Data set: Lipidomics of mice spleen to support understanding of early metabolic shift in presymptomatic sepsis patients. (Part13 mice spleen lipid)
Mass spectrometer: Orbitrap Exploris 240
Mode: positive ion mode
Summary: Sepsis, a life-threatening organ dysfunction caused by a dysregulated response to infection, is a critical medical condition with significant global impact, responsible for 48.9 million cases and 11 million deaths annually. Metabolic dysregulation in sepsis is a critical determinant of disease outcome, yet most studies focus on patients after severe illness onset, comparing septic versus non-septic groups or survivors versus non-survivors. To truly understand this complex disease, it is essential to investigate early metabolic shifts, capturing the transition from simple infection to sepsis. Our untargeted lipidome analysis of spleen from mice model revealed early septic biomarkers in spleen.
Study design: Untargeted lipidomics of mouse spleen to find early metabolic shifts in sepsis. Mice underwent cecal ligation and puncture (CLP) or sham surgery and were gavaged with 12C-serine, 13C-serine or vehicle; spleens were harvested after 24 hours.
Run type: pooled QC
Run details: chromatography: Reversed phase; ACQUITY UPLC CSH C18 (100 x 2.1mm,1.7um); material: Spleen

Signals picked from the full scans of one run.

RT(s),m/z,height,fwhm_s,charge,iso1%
630,1020.219,8.9e6,13,-,-
631,1026.320,4.5e7,14,-,-
631,202.078,2.7e7,12,1,10
631,1042.337,1.4e7,14,1,66
631,964.253,8.9e6,7,1,94
631,299.062,8.2e6,12,-,-
632,1030.318,1.4e7,15,1,51
632,359.029,9.1e6,12,1,31
632,963.252,7.6e6,11,-,-
632,998.289,1.8e9,12,1,95
632,1019.218,1.0e7,12,-,-
632,1000.178,9.9e6,12,1,63
632,999.181,9.2e6,10,-,-
633,1057.351,3.1e7,14,1,57
633,1041.337,1.7e7,14,-,-
633,1040.334,1.4e7,14,-,-
633,999.427,1.1e7,12,-,-
633,1021.216,9.3e6,13,1,74
634,768.554,7.1e7,12,1,49
634,1027.321,4.4e7,14,1,90
635,736.543,1.9e8,10,1,51
635,680.480,3.6e7,10,1,46
636,663.454,4.7e7,10,1,48
636,764.574,1.1e7,9,1,51
637,708.512,3.3e7,6,1,50
638,722.528,1.2e7,10,1,53
645,984.237,3.8e7,10,1,98
656,834.220,2.1e7,11,1,78
657,720.590,2.5e7,14,1,44
660,744.554,1.1e7,11,1,45
661,812.616,9.1e6,12,1,51
664,752.559,1.3e7,11,1,48
666,776.559,8.0e6,11,1,55
670,746.606,3.9e7,15,1,47
673,1044.204,2.1e7,26,1,101
687,834.220,8.5e7,11,1,77
688,712.289,1.4e7,10,1,62
711,1044.204,1.3e7,18,1,99
720,752.559,1.7e7,12,1,48
728,984.237,3.2e7,12,1,93
729,1012.268,7.6e6,12,-,-
731,1013.269,7.0e6,12,-,-
732,762.601,2.0e7,14,1,47
732,908.239,9.2e6,12,1,87
736,1044.204,1.4e7,13,1,97
739,684.203,4.2e7,11,1,67
753,668.263,7.6e6,10,1,65
754,948.361,9.7e6,11,1,92
755,892.299,4.5e8,11,1,84
755,920.329,1.7e7,10,-,-
755,921.330,1.6e7,10,1,86
755,811.669,1.6e7,14,1,58
755,202.078,7.1e6,12,1,11
757,788.616,1.7e7,29,1,53
757,898.294,1.3e7,12,-,-
757,950.361,7.0e6,11,1,61
762,908.238,3.9e7,11,1,88
768,1012.268,1.5e7,11,1,94
768,1040.299,1.5e7,13,1,94
770,818.279,7.0e6,12,1,75
773,796.585,7.5e6,13,1,53
784,1012.268,1.2e7,9,1,94
785,984.237,6.6e7,8,1,91
786,908.239,8.1e6,6,1,87
789,774.253,8.8e7,4,1,74
789,667.177,2.9e7,4,1,66
789,757.227,2.2e7,4,1,69
790,1101.339,6.0e7,5,1,83
790,1100.338,5.3e7,5,-,-
790,1117.353,1.2e7,6,1,62
791,1037.270,1.0e7,5,1,88
791,1099.320,7.0e6,5,-,-
792,1072.308,2.7e9,5,1,102
792,202.078,4.1e7,5,1,14
792,1114.351,1.9e7,6,1,106
792,1073.461,1.9e7,5,1,93
792,355.070,1.3e7,5,1,37
792,1039.269,1.3e7,5,-,-
792,299.062,1.0e7,5,1,26
792,203.086,9.7e6,5,-,-
792,285.010,7.2e6,5,-,-
792,1128.371,9.8e7,6,1,106
792,1093.236,1.8e7,4,1,99
792,359.028,1.3e7,5,-,-
792,268.978,9.1e6,5,-,-
794,1041.301,4.7e7,4,1,85
794,1040.300,4.0e7,4,-,-
794,968.210,1.4e7,4,1,86
794,967.211,1.1e7,4,-,-
794,848.272,1.9e8,3,1,81
794,1058.254,1.5e7,4,1,95
794,746.570,1.1e7,5,1,56
794,1012.267,7.4e6,8,1,94
795,636.557,1.1e7,3,1,48
798,984.237,8.2e7,8,1,94
798,774.253,1.5e7,4,1,79
798,1297.344,8.6e6,4,1,104
799,536.613,1.0e7,4,1,37
803,908.239,2.9e7,4,1,89
804,1044.204,5.4e7,5,1,97
804,1100.267,2.6e7,5,1,103
804,1072.235,9.2e6,5,1,93
805,1134.254,4.4e7,6,1,105
805,1190.316,1.5e7,6,1,112
805,758.222,1.3e7,4,1,69
805,748.621,1.1e7,5,1,41
805,1088.250,7.0e6,6,1,62
805,780.590,1.2e7,4,1,53
806,1194.221,1.5e7,20,1,115
806,744.206,1.3e7,4,1,75
807,924.270,2.5e7,4,1,88
809,848.272,9.0e6,6,-,-
810,984.237,1.8e8,4,1,93
810,786.307,5.3e7,3,1,73
810,1040.298,4.6e7,4,1,95
810,1012.267,2.5e7,4,1,94
810,1026.284,1.5e7,5,1,95
810,967.212,9.4e6,3,-,-
810,990.188,7.7e6,5,-,-
810,1005.167,7.3e6,5,1,90
810,968.211,9.5e6,3,1,89
810,991.185,8.8e6,4,1,69
812,924.270,1.4e8,3,1,87
812,862.287,7.2e6,3,1,78
813,952.301,9.9e6,3,1,88
813,817.193,9.1e6,3,1,74
813,980.333,7.9e6,3,1,86
813,1250.283,7.4e6,22,1,116
814,1022.380,2.4e7,3,1,97
814,994.348,2.1e7,3,1,92
814,1013.264,1.0e7,3,1,76
814,1008.360,8.5e6,3,1,84
815,966.317,1.1e9,3,1,93
815,982.257,7.5e7,3,1,97
815,1038.320,1.6e7,3,1,87
816,892.298,1.1e7,3,1,85
817,1146.327,2.3e9,4,1,108
817,1202.389,1.1e8,4,1,113
817,202.078,4.3e7,4,1,13
817,1147.159,1.8e7,3,1,85
817,1147.494,1.7e7,4,1,93
817,1168.257,1.3e7,3,1,101
817,1147.193,1.3e7,3,-,-
817,359.028,1.2e7,5,1,40
817,1113.288,1.1e7,3,-,-
817,1167.255,1.0e7,4,-,-
817,355.070,1.0e7,5,1,28
817,203.086,9.0e6,4,-,-
817,1149.190,8.9e6,3,-,-
817,299.062,7.5e6,5,1,24
817,268.978,7.1e6,5,-,-
818,813.684,1.1e8,5,1,54
818,1174.356,3.2e7,4,1,102
818,1188.368,1.7e7,5,1,106
818,835.666,1.4e7,5,1,58
818,1111.289,9.5e6,3,1,74
820,787.669,4.0e7,5,1,52
820,924.270,3.9e7,4,1,83
820,758.222,8.2e7,3,1,67
820,1134.255,3.9e7,5,1,106
820,1137.253,2.6e7,5,-,-
820,1190.311,2.4e7,4,1,115
820,814.284,1.1e7,3,1,73
821,591.496,1.1e7,3,1,42
822,1132.274,1.2e7,3,1,101
822,684.240,1.1e7,4,1,67
822,742.281,2.7e7,4,1,68
822,1386.194,1.5e7,6,1,121
822,1442.256,8.1e6,5,1,126
825,922.291,1.8e8,3,1,87
825,1352.206,1.9e7,3,1,125
825,1296.144,1.6e7,3,1,123
825,662.572,1.1e7,4,1,48
826,980.333,1.1e7,3,1,91
827,925.272,1.1e8,3,1,89
827,952.302,1.0e7,4,1,86
827,889.233,7.1e6,3,1,74
829,1058.256,1.0e7,6,1,94
831,1086.160,1.4e7,3,1,101
831,1176.210,6.6e7,5,1,109
831,1236.177,6.5e7,8,1,114
831,1292.239,3.4e7,4,1,122
831,1074.288,3.4e7,4,1,98
831,1232.273,2.8e7,5,1,113
831,810.682,2.4e7,3,1,54
831,832.664,1.2e7,3,1,58
831,1264.206,9.4e6,4,1,118
831,1279.224,8.1e6,4,1,99
831,815.700,7.2e6,5,1,60
833,1445.383,9.2e6,4,1,123
833,784.666,8.4e6,4,1,56
833,1026.193,1.0e8,3,1,97
833,1084.254,8.4e6,3,1,58
833,1082.255,7.5e6,3,1,99
835,646.613,1.7e7,4,1,55
835,668.595,7.9e6,3,1,42
836,1262.386,1.5e7,4,1,112
836,359.028,7.1e6,6,1,23
837,1220.346,1.7e9,4,1,119
837,1276.408,1.1e8,4,1,119
